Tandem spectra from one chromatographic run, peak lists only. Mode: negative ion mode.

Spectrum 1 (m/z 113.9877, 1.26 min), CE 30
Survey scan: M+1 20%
Peak m/z     rel. int.
68.9945      100
69.9978      98
113.9881     6

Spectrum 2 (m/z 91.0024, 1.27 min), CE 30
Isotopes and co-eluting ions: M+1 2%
Peak m/z     rel. int.
60.8281      93
70.4241      97
71.6035      100

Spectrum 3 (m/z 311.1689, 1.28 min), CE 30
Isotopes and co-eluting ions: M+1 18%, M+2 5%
Peak m/z     rel. int.
183.0111     1
184.0193     1
311.1688     100

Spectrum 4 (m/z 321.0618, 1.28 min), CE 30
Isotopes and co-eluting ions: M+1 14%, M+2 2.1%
Peak m/z     rel. int.
175.0393     9
191.0344     19
192.0422     26
203.0347     8
205.0502     23
206.0580     17
207.0659     18
219.0296     18
221.0816     43
234.0533     23
249.0768     23
262.0483     14
277.0718     100
321.0617     69

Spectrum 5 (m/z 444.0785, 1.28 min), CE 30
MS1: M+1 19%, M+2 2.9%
Peak m/z     rel. int.
61.9870      100

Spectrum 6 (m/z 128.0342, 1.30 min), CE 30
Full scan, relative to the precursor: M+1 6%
Peak m/z     rel. int.
82.0287      2
110.1280     2
128.0343     100

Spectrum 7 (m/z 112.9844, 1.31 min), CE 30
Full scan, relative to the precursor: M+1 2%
Peak m/z     rel. int.
68.9944      100
85.0283      3
112.9846     5

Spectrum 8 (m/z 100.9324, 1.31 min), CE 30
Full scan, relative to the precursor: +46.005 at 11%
Peak m/z     rel. int.
57.0332      2
59.0125      3
73.0283      4
100.9324     100

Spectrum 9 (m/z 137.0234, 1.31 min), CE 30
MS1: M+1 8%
Peak m/z     rel. int.
93.0334      100
137.0233     29

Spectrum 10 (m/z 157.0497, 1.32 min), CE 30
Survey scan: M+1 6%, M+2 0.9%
Peak m/z     rel. int.
113.0597     100
157.0498     12

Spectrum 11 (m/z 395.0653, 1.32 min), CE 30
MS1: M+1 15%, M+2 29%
Peak m/z     rel. int.
174.0163     100

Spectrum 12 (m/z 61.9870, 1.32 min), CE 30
Peak m/z     rel. int.
61.9870      100

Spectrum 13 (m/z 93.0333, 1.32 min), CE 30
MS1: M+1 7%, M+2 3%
Peak m/z     rel. int.
55.0389      1
65.0385      3
93.0334      100

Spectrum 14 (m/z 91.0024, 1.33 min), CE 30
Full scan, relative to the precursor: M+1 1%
Peak m/z     rel. int.
65.0943      94
70.4446      100
71.3133      91
80.5280      97

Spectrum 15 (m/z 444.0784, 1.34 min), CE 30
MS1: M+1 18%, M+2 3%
Peak m/z     rel. int.
61.9870      100

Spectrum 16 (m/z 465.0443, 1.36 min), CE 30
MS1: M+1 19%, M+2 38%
Peak m/z     rel. int.
82.9529      100

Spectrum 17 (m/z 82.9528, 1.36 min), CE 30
Peak m/z     rel. int.
66.9579      8
82.9529      100

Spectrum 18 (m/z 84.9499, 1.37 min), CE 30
Peak m/z     rel. int.
68.9549      6
84.9499      100

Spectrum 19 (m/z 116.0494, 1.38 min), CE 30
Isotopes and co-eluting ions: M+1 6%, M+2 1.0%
Peak m/z     rel. int.
84.0110      1
116.0494     100

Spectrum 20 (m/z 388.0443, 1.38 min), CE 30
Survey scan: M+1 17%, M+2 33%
Peak m/z     rel. int.
82.9529      100

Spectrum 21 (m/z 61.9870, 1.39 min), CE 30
Peak m/z     rel. int.
61.9870      100

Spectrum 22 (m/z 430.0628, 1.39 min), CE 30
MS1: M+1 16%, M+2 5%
Peak m/z     rel. int.
61.9870      100
207.0296     4
307.0460     3

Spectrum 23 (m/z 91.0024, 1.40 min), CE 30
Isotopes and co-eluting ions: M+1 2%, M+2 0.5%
Peak m/z     rel. int.
54.0440      100
82.3868      98

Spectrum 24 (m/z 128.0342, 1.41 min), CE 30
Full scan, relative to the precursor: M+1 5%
Peak m/z     rel. int.
88.1502      2
99.7650      2
114.6649     2
128.0342     100

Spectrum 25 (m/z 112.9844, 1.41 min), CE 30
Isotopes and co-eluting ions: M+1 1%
Peak m/z     rel. int.
68.9944      100
112.9847     5

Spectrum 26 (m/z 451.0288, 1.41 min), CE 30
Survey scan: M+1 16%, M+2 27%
Peak m/z     rel. int.
82.9529      100
213.6386     13

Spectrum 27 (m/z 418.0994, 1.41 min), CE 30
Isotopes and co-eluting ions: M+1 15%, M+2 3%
Peak m/z     rel. int.
61.9870      100

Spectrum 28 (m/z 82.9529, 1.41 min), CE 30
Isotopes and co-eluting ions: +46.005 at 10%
Peak m/z     rel. int.
66.9579      7
82.9529      100

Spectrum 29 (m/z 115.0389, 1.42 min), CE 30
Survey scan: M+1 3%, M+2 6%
Peak m/z     rel. int.
71.0126      100
92.8964      6
115.0388     15

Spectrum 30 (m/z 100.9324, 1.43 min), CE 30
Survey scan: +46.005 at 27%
Peak m/z     rel. int.
59.0126      3
73.0283      10
100.9323     100

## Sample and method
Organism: Arabidopsis thaliana
MS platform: Thermo Q Exactive HF hybrid Orbitrap
Method: HILIC amide, negative mode
Material: plant tissue
Data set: Arabidopsis Nit1 knockout metabolomics
Repository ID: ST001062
